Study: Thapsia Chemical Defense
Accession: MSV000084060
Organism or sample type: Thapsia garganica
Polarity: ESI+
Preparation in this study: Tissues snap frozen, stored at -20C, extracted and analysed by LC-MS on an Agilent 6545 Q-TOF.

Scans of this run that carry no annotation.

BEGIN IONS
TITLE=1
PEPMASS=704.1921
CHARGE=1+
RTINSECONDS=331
445.1172 167
430.0887 115
429.0883 888
371.1007 599
355.0706 999
297.0816 195
281.0523 397
224.0636 84
223.0636 554
73.0472 79
END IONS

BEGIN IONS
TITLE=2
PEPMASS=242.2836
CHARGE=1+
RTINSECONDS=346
242.2858 999
86.0371 28
71.0843 113
57.0693 233
43.0531 54
END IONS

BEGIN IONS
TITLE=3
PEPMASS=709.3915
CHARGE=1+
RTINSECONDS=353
666.4013 73
665.4010 999
385.1587 49
347.2189 64
341.1721 777
325.2356 332
297.1824 374
249.0359 68
97.0639 48
93.0695 44
END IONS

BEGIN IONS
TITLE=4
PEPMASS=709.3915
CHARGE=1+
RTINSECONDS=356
666.4061 53
665.4028 911
385.1624 102
342.1753 37
341.1731 999
325.2383 332
297.1820 451
269.2103 80
223.2053 39
93.0694 30
END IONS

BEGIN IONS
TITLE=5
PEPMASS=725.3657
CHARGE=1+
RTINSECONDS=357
725.3659 999
721.9823 10
721.8559 14
720.4139 14
682.3124 21
681.6233 12
681.3785 212
640.9048 34
613.0525 11
179.1167 42
END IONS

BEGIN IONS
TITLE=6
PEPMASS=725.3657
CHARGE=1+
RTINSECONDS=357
682.3823 242
681.3683 999
633.3351 476
468.0792 157
358.0792 399
331.2045 123
237.1648 363
203.1046 114
140.0681 646
64.9776 415
END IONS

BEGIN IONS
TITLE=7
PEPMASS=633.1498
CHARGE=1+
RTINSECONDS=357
633.1496 999
575.4111 15
357.0612 25
285.0433 23
282.0541 25
267.9994 24
266.9987 17
223.0609 25
150.0588 16
73.0466 76
END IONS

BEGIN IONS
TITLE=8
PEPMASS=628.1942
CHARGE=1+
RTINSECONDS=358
355.0698 329
341.0179 318
281.0517 693
266.9997 904
223.0640 329
207.0320 511
147.0654 124
73.0888 41
73.0468 999
45.0148 48
END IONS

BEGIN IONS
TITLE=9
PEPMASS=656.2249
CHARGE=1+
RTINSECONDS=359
656.2256 999
593.1559 36
445.1178 40
372.1011 24
371.1006 175
223.0633 88
46.0647 964
END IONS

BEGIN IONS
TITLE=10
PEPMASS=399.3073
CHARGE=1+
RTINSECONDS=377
399.3080 780
354.2315 714
344.6711 94
155.0811 25
154.9706 999
46.0634 449
END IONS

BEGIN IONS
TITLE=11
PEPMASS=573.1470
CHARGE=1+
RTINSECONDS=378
573.1424 950
570.0018 142
318.7726 156
278.8948 828
238.0806 999
237.1428 617
232.2513 84
181.0448 282
105.0274 147
89.0582 197
END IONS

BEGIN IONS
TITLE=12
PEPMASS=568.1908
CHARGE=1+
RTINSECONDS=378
520.1371 84
519.1376 552
503.1085 284
445.1187 69
371.1009 999
355.0701 231
297.0829 131
281.0501 323
237.0785 429
223.0613 132
END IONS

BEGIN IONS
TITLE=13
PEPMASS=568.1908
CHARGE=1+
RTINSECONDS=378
355.0687 152
281.0511 822
266.9976 353
265.0203 93
237.0788 547
223.0627 271
207.0661 131
207.0311 377
147.0656 193
73.0462 999
END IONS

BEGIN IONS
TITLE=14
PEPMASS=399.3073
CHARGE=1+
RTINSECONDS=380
203.1043 74
203.0763 85
203.0285 999
END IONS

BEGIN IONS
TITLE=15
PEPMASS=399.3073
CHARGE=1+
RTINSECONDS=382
354.2317 428
259.0502 333
175.0259 412
175.0143 999
166.0974 239
END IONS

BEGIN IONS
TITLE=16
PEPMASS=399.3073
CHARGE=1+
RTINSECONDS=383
259.0291 49
258.9507 787
231.1201 999
END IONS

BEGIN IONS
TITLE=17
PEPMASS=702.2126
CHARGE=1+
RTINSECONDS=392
356.0713 82
355.0702 609
341.0186 597
281.0511 731
266.9995 999
223.0634 268
207.0316 211
149.0448 70
147.0653 116
73.0464 798
END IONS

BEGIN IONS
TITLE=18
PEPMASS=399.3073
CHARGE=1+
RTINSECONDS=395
186.8375 420
91.1581 999
END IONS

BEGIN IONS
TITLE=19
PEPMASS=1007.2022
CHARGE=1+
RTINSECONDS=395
1007.2010 999
1005.3104 8
1005.1407 27
955.1952 12
940.5918 9
730.1566 10
729.8044 9
641.2717 17
625.0280 8
582.0944 8
END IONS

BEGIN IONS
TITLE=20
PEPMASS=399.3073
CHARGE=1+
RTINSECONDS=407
381.2942 306
146.7952 992
121.2410 590
118.8817 817
50.7704 999
END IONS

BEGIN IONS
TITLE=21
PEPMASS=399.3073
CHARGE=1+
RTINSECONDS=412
399.3075 999
268.8115 72
43.0529 128
END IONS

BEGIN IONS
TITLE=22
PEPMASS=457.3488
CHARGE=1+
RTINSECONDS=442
457.3490 999
261.1349 177
END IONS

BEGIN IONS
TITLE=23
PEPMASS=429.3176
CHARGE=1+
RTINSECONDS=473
429.3165 999
207.2428 86
END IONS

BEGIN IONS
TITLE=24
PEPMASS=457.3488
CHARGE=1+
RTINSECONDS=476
457.3492 999
279.3309 41
END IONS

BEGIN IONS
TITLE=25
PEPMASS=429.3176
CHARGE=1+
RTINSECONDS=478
429.7655 37
429.4503 16
429.4288 25
429.3926 26
429.3179 999
END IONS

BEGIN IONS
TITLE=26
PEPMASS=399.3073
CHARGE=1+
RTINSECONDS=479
399.3041 999
364.2256 213
80.0965 91
77.0761 123
END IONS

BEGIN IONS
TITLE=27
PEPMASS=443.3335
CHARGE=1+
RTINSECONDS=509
443.3342 999
435.3361 23
END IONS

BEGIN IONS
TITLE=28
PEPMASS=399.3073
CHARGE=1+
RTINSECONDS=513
399.3085 999
147.1192 27
147.0555 495
END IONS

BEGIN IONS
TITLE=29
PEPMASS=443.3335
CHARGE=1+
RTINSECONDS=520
443.3333 999
189.8252 59
END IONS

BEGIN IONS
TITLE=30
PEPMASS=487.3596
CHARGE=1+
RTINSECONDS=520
487.8259 7
487.6577 18
487.4755 20
487.3596 999
487.3146 17
END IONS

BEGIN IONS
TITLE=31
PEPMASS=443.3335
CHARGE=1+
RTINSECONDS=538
443.3362 999
441.1725 6
END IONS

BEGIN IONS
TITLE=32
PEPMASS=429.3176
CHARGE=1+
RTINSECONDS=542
429.7296 76
429.4504 90
429.3574 93
429.3158 999
429.2791 417
END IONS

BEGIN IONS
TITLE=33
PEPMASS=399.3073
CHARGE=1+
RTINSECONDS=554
399.3035 999
395.0255 321
295.2760 69
END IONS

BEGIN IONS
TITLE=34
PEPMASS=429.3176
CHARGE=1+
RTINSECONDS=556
429.3160 999
373.8709 135
END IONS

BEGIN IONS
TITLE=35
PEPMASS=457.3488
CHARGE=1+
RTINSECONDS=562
457.3518 999
160.1100 131
END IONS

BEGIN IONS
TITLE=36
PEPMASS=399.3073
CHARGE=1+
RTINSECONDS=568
399.3130 206
320.2484 171
267.9487 111
267.9185 999
249.1424 55
END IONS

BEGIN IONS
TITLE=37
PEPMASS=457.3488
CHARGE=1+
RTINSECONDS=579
457.3538 999
261.2084 28
261.1320 676
END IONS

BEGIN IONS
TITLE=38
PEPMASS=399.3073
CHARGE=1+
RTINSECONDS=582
399.3017 999
392.8150 130
354.3245 29
354.2971 78
354.2262 736
END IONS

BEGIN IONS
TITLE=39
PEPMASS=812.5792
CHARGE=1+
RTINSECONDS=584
812.5801 190
102.0915 999
60.0443 433
END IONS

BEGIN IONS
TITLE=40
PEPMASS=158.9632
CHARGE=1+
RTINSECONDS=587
68.6814 999
END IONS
